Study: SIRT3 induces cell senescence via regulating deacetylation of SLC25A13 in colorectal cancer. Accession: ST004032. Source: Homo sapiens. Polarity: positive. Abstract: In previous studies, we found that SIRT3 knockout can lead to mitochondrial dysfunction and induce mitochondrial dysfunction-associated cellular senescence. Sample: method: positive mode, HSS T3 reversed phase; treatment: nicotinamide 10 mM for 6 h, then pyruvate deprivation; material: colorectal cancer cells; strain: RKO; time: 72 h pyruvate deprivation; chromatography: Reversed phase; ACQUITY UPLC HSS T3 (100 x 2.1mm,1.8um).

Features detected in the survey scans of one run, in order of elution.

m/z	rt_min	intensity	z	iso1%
85.0844	2.54	2.0e6	-	-
76.0207	2.54	8.7e5	-	-
637.1539	2.54	8.7e5	1	30
123.0484	2.54	7.7e5	-	-
396.9773	2.54	5.2e5	-	-
290.0793	2.54	5.0e5	-	-
233.0757	2.54	4.5e5	-	-
99.5312	2.54	3.8e5	-	-
669.0885	2.54	3.7e5	-	-
88.0218	2.54	3.4e5	-	-
286.0955	2.54	3.3e5	-	-
138.0485	2.55	4.2e6	-	-
123.0496	2.55	1.8e6	-	-
129.0541	2.55	9.8e5	-	-
915.1678	2.55	7.2e5	1	48
178.0855	2.55	7.1e5	-	-
190.1066	2.55	3.6e5	-	-
302.0902	2.55	3.4e5	-	-
102.0549	2.57	3.4e6	-	-
123.0981	2.58	8.1e5	-	-
288.0938	2.58	5.6e5	-	-
288.2014	2.58	3.4e5	-	-
304.2470	2.58	3.3e5	-	-
148.9763	2.60	9.3e5	-	-
90.5260	2.60	6.2e5	-	-
221.0580	2.60	6.1e5	-	-
362.0841	2.60	4.0e5	-	-
80.0498	2.61	3.9e6	-	-
88.0759	2.61	2.3e6	-	-
137.0387	2.61	1.1e6	-	-
79.0418	2.61	9.3e5	-	-
125.0229	2.61	6.3e5	-	-
143.0696	2.61	5.4e5	-	-
391.2823	2.61	5.3e5	-	-
153.0651	2.61	4.2e5	-	-
185.0914	2.61	3.8e5	-	-
105.0447	2.61	3.2e5	-	-
96.0445	2.63	2.5e6	1	9
247.1276	2.63	4.5e5	-	-
138.0423	2.64	3.7e6	-	-
124.0389	2.64	2.1e6	-	-
137.0395	2.64	1.8e6	-	-
140.0699	2.64	7.4e5	-	-
310.0756	2.64	4.1e5	-	-
184.0572	2.64	3.2e5	-	-
90.9479	2.66	2.5e6	-	-
107.9504	2.66	1.2e6	-	-
406.1437	2.66	8.4e5	-	-
127.1114	2.66	7.3e5	-	-
186.9802	2.66	5.7e5	-	-
244.1281	2.66	5.0e5	-	-
520.0971	2.66	4.5e5	-	-
153.0904	2.66	3.3e5	-	-
137.0402	2.67	2.5e6	-	-
254.5878	2.67	5.5e5	-	-
131.9739	2.67	4.4e5	-	-
223.9875	2.67	3.7e5	-	-
143.9583	2.67	3.1e5	-	-
81.0338	2.68	6.9e5	-	-
142.0857	2.68	5.8e5	-	-
187.1069	2.68	3.9e5	-	-
126.0910	2.68	3.2e5	-	-
139.0747	2.70	4.3e5	-	-
237.2201	2.70	4.3e5	-	-
291.1173	2.70	4.3e5	-	-
118.9672	2.70	3.7e5	-	-
155.0696	2.70	3.4e5	-	-
175.1070	2.71	5.4e5	-	-
102.0550	2.73	3.9e6	-	-
103.0390	2.73	2.8e6	1	4
137.0407	2.73	2.4e6	-	-
168.0760	2.73	3.6e5	-	-
131.0699	2.73	3.6e5	-	-
252.1079	2.73	3.1e5	-	-
118.0860	2.74	3.9e6	-	-
90.0551	2.74	3.8e6	-	-
99.0441	2.74	2.5e6	-	-
110.0600	2.74	2.2e6	-	-
108.0443	2.74	1.3e6	-	-
113.0595	2.74	8.5e5	-	-
144.0367	2.74	3.5e5	-	-
81.0702	2.76	4.7e6	-	-
90.9479	2.76	2.4e6	-	-
424.0998	2.76	1.1e6	1	18
247.1389	2.76	4.3e5	-	-
190.1066	2.76	3.8e5	-	-
201.1225	2.76	3.4e5	-	-
102.0914	2.77	4.2e6	-	-
110.0348	2.77	1.3e6	-	-
166.0856	2.77	4.4e5	-	-
96.8413	2.77	4.2e5	-	-
120.9805	2.79	4.4e5	-	-
123.0802	2.79	3.9e5	-	-
125.9858	2.79	3.3e5	-	-
143.0809	2.79	3.3e5	-	-
234.0961	2.82	3.3e6	1	13
143.0333	2.82	3.1e6	-	-
126.0546	2.82	2.2e6	-	-
194.1168	2.82	7.8e5	-	-
151.0958	2.82	4.1e5	-	-
156.1013	2.82	3.4e5	-	-
118.0860	2.83	4.3e6	-	-
102.0550	2.83	3.9e6	-	-
180.0647	2.83	6.5e5	-	-
181.9501	2.83	4.9e5	-	-
239.1478	2.83	4.6e5	-	-
124.0390	2.85	1.8e6	1	14
182.1028	2.85	1.1e6	-	-
271.2255	2.85	4.0e5	-	-
148.0963	2.85	3.5e5	-	-
103.0390	2.86	2.8e6	-	-
137.0496	2.86	2.7e6	-	-
311.0386	2.86	6.9e5	-	-
137.0702	2.86	5.8e5	-	-
101.0961	2.88	4.4e6	-	-
119.0351	2.88	1.8e6	-	-
127.0749	2.88	5.2e5	-	-
135.0436	2.88	3.6e5	-	-
108.0443	2.89	1.2e6	-	-
113.0231	2.89	1.0e6	-	-
915.1667	2.89	5.3e5	-	-
219.1735	2.89	5.0e5	-	-
227.1995	2.89	3.5e5	-	-
283.2618	2.92	1.1e6	-	-
94.0653	2.92	3.8e5	-	-
120.9805	2.92	3.3e5	-	-
111.0440	2.94	1.0e6	-	-
155.0697	2.94	3.7e5	-	-
205.1174	2.94	3.6e5	-	-
320.0894	2.95	1.7e6	1	17
97.1013	2.95	8.8e5	-	-
112.0392	2.95	7.9e5	-	-
420.1160	2.95	6.4e5	-	-
158.1533	2.95	6.1e5	-	-
79.0182	2.95	5.2e5	-	-
115.0500	2.97	1.5e6	-	-
162.0577	2.97	8.4e5	-	-
83.0495	2.97	7.7e5	-	-
140.0699	2.97	7.6e5	-	-
103.1117	2.97	4.6e5	-	-
137.0296	2.97	4.3e5	-	-
174.0754	2.98	4.8e5	-	-
103.0502	2.98	3.4e5	-	-
101.0961	3.00	4.2e6	-	-
136.9930	3.00	2.7e6	-	-
224.0767	3.00	1.9e6	-	-
269.1595	3.00	6.5e5	-	-
360.1146	3.00	4.1e5	-	-
296.0615	3.00	4.0e5	-	-
137.0505	3.01	5.2e6	-	-
175.0009	3.01	2.5e6	1	5
87.0443	3.01	2.4e6	-	-
233.1121	3.01	1.7e6	1	19
107.0491	3.01	1.4e6	-	-
139.0519	3.01	1.4e6	-	-
186.9554	3.01	8.0e5	-	-
137.0273	3.01	7.1e5	-	-
797.0343	3.01	4.6e5	-	-
177.9916	3.01	4.4e5	-	-
129.0905	3.01	3.8e5	-	-
274.9709	3.01	3.2e5	-	-
253.9719	3.03	1.2e6	-	-
137.0583	3.03	7.0e5	-	-
246.9762	3.03	4.8e5	-	-
296.0188	3.03	4.7e5	-	-
275.0886	3.03	4.1e5	-	-
359.9992	3.03	3.6e5	-	-
219.0965	3.04	8.3e5	-	-
130.9661	3.04	6.5e5	-	-
281.9668	3.04	5.9e5	-	-
236.9694	3.04	5.6e5	-	-
229.9737	3.04	4.4e5	-	-
155.0557	3.04	4.3e5	-	-
208.0629	3.04	4.2e5	-	-
373.0070	3.04	4.0e5	-	-
160.0242	3.04	3.9e5	-	-
662.0012	3.04	3.3e5	-	-
119.0350	3.05	4.4e6	1	4
274.0797	3.05	1.5e6	-	-
94.0401	3.05	9.0e5	-	-
171.0061	3.05	8.9e5	-	-
115.0752	3.05	5.7e5	-	-
256.2622	3.05	5.6e5	-	-
371.9991	3.05	4.4e5	-	-
266.0871	3.07	3.0e6	1	15
110.0348	3.07	3.0e6	1	6
103.0390	3.07	2.9e6	-	-
157.1217	3.07	5.0e5	-	-
744.1233	3.08	3.9e6	1	26
137.0541	3.08	1.9e6	-	-
137.0350	3.08	1.2e6	-	-
390.0098	3.08	5.2e5	-	-
541.0452	3.08	4.7e5	-	-
143.1061	3.08	4.7e5	-	-
137.0964	3.10	2.4e6	-	-
143.9960	3.11	3.1e5	-	-
96.8410	3.13	9.2e5	-	-
114.0912	3.13	8.8e5	-	-
258.1077	3.13	7.7e5	-	-
137.0703	3.13	6.1e5	-	-
141.0540	3.13	4.7e5	-	-
253.2151	3.13	3.3e5	-	-
156.0760	3.14	1.6e6	-	-
162.0755	3.14	1.3e6	-	-
189.1226	3.14	4.0e5	-	-
147.0646	3.14	3.6e5	-	-
227.1015	3.14	3.6e5	-	-
290.1331	3.16	4.8e6	1	16
126.0659	3.16	6.0e5	-	-
90.9479	3.17	2.4e6	-	-
164.0335	3.17	3.3e5	-	-
138.0540	3.19	2.2e6	-	-
154.0492	3.19	4.0e5	-	-
248.1481	3.20	8.1e5	-	-
302.1332	3.20	3.6e5	-	-
89.9400	3.20	3.5e5	-	-
79.0182	3.20	3.1e5	-	-
102.0914	3.22	4.7e6	1	7
85.0287	3.22	3.1e6	-	-
152.0700	3.22	2.2e6	-	-
171.1484	3.22	2.0e6	1	8
90.0915	3.22	1.6e6	-	-
134.0595	3.22	4.9e5	-	-
103.0390	3.23	2.7e6	1	6
88.0759	3.23	2.1e6	-	-
247.1276	3.23	3.4e5	-	-
116.0704	3.25	3.5e6	-	-
102.0550	3.25	3.5e6	-	-
156.0761	3.25	3.4e6	1	6
135.9448	3.25	2.0e6	-	-
365.0674	3.25	8.3e5	-	-
140.0699	3.25	7.2e5	-	-
280.0836	3.25	6.3e5	-	-
138.0656	3.25	6.1e5	-	-
120.9805	3.25	4.5e5	-	-
124.0390	3.26	1.7e6	-	-
102.9703	3.26	9.5e5	-	-
119.0351	3.28	3.6e5	-	-
260.1956	3.28	3.5e5	-	-
87.0807	3.29	2.8e6	-	-
132.0960	3.29	1.4e6	-	-
132.1501	3.29	4.3e5	-	-
86.0939	3.29	4.2e5	-	-
215.1381	3.29	4.1e5	-	-
304.1125	3.29	3.3e5	-	-
971.1409	3.29	3.2e5	-	-
96.8412	3.31	6.6e5	-	-
167.0750	3.31	3.8e5	-	-
344.0895	3.31	3.3e5	-	-
87.1000	3.32	3.9e6	-	-
298.0940	3.32	1.3e6	1	14
349.1225	3.32	3.5e5	-	-
88.0759	3.34	1.9e6	-	-
322.0754	3.34	3.7e5	-	-
136.0751	3.35	3.1e6	-	-
85.0651	3.35	1.5e6	-	-
132.0519	3.35	5.1e5	-	-
211.1180	3.35	3.2e5	-	-
630.0676	3.36	3.2e6	-	-
366.0947	3.36	1.2e6	-	-
349.0525	3.36	4.2e5	-	-
87.1000	3.38	4.6e6	-	-
102.0914	3.38	3.9e6	-	-
102.0550	3.38	3.6e6	-	-
126.0546	3.38	2.4e6	-	-
124.0390	3.38	1.8e6	-	-
625.1122	3.38	9.8e5	-	-
662.0026	3.38	8.5e5	-	-
181.9500	3.38	6.3e5	-	-
127.0750	3.38	4.8e5	-	-
196.0020	3.38	4.2e5	-	-
382.0895	3.38	3.7e5	-	-
152.0560	3.39	1.0e6	-	-
168.0761	3.41	3.5e5	-	-
123.0437	3.42	3.9e6	-	-
132.0961	3.44	2.0e6	-	-
88.0759	3.44	1.9e6	-	-
132.0915	3.44	4.5e5	-	-
81.0702	3.45	5.0e6	-	-
202.1792	3.45	2.8e6	1	12
235.9603	3.45	5.9e5	-	-
155.1059	3.45	4.5e5	-	-
207.9656	3.45	4.1e5	-	-
175.1070	3.45	3.3e5	-	-
113.0708	3.45	3.2e5	-	-
706.0616	3.45	3.2e5	-	-
182.0720	3.47	3.7e5	-	-
269.1424	3.48	1.8e6	-	-
132.1515	3.48	7.6e5	-	-
87.0937	3.48	5.0e5	-	-
157.0853	3.48	3.7e5	-	-
95.0493	3.50	2.1e6	-	-
147.0434	3.50	2.1e6	-	-
90.9479	3.50	1.9e6	-	-
405.0074	3.50	1.1e6	-	-
96.8414	3.50	8.8e5	-	-
115.0751	3.50	7.6e5	-	-
137.0403	3.50	6.7e5	-	-
572.0648	3.50	4.1e5	-	-
137.1320	3.51	2.9e6	-	-
91.0544	3.51	2.8e6	-	-
660.9968	3.51	1.8e6	-	-
219.1329	3.51	8.0e5	-	-
631.0711	3.51	7.9e5	-	-
119.0336	3.51	5.3e5	-	-
646.0362	3.51	4.3e5	-	-
138.0543	3.53	3.8e6	1	10
186.0753	3.53	3.6e6	1	11
108.0443	3.53	1.3e6	-	-
83.0858	3.53	8.6e5	-	-
102.0995	3.53	4.5e5	-	-
247.1277	3.53	3.5e5	-	-
141.0152	3.53	3.5e5	-	-
139.0384	3.54	7.2e5	-	-
308.5810	3.54	4.4e5	-	-
269.1360	3.54	3.2e5	-	-
90.0551	3.56	2.7e6	-	-
91.0575	3.57	1.2e6	-	-
321.1641	3.57	7.1e5	-	-
175.9760	3.57	3.7e5	-	-
256.2340	3.57	3.4e5	-	-
159.0645	3.59	3.9e5	-	-
97.0285	3.60	1.6e6	-	-
190.0702	3.60	9.2e5	-	-
297.0811	3.60	4.7e5	-	-
503.9241	3.60	3.4e5	-	-
440.1312	3.62	2.4e6	1	17
233.1121	3.62	1.5e6	-	-
470.1417	3.62	8.8e5	1	15
132.0963	3.63	3.4e6	-	-
308.5809	3.65	5.3e5	-	-
206.0473	3.66	5.3e5	-	-
427.3762	3.66	4.7e5	-	-
171.1008	3.66	3.9e5	-	-
167.0808	3.68	3.9e5	-	-
85.0651	3.69	1.5e6	-	-
96.8407	3.69	6.4e5	-	-
132.0973	3.71	4.0e6	1	8
308.0799	3.71	1.1e6	-	-
132.0910	3.71	5.6e5	-	-
182.0720	3.71	4.6e5	-	-
150.0767	3.71	4.4e5	-	-
263.1952	3.72	1.5e6	1	10
75.0317	3.72	3.9e5	-	-
254.5878	3.72	3.5e5	-	-
95.0493	3.73	2.2e6	-	-
222.0786	3.73	3.8e5	-	-
133.0985	3.75	2.2e6	-	-
154.0830	3.75	1.1e6	-	-
418.3143	3.75	3.9e5	-	-
146.0523	3.76	7.5e5	-	-
376.1695	3.76	6.6e5	-	-
120.9806	3.76	5.1e5	-	-
263.1587	3.78	9.3e5	1	12
86.0996	3.78	9.0e5	-	-
96.8410	3.78	8.6e5	-	-
613.1560	3.79	1.8e6	1	29
308.5815	3.79	3.8e5	-	-
132.0652	3.82	3.0e6	-	-
99.0441	3.82	2.1e6	-	-
153.0401	3.82	5.3e5	-	-
154.0858	3.82	4.0e5	-	-
155.0808	3.84	1.2e6	-	-
140.0699	3.84	8.3e5	-	-
182.0713	3.84	7.6e5	-	-
111.0552	3.84	5.5e5	-	-
325.0415	3.84	3.6e5	-	-
249.0528	3.85	1.2e6	-	-
247.1277	3.85	3.5e5	-	-
182.0887	3.87	7.6e5	-	-
109.0759	3.87	4.5e5	-	-
154.0856	3.88	5.3e5	-	-
426.1484	3.88	3.9e5	-	-
95.0493	3.90	4.6e6	1	6
789.1585	3.90	3.8e6	1	29
138.0544	3.90	2.4e6	-	-
121.0645	3.90	2.2e6	1	11
118.0649	3.90	4.4e5	-	-
363.1532	3.91	1.1e6	1	25
204.0622	3.91	9.0e5	-	-
183.0774	3.91	6.5e5	-	-
103.0542	3.91	4.6e5	-	-
109.0647	3.91	4.5e5	-	-
77.0388	3.91	3.2e5	-	-
137.0592	3.93	9.7e5	-	-
313.1378	3.93	3.3e5	-	-
154.0467	3.94	8.5e5	-	-
291.1172	3.94	5.8e5	-	-
132.0651	3.95	5.1e6	1	6
90.0552	3.95	3.8e6	-	-
509.1527	3.97	3.6e5	-	-
97.0398	3.98	5.0e5	-	-
344.1088	4.00	8.3e5	-	-
259.1025	4.00	4.1e5	-	-
255.0798	4.01	8.5e5	-	-
374.1191	4.03	4.1e5	-	-
397.0827	4.04	4.8e5	-	-
176.0911	4.04	3.5e5	-	-
125.0706	4.07	3.2e5	-	-
117.0544	4.09	1.1e6	-	-
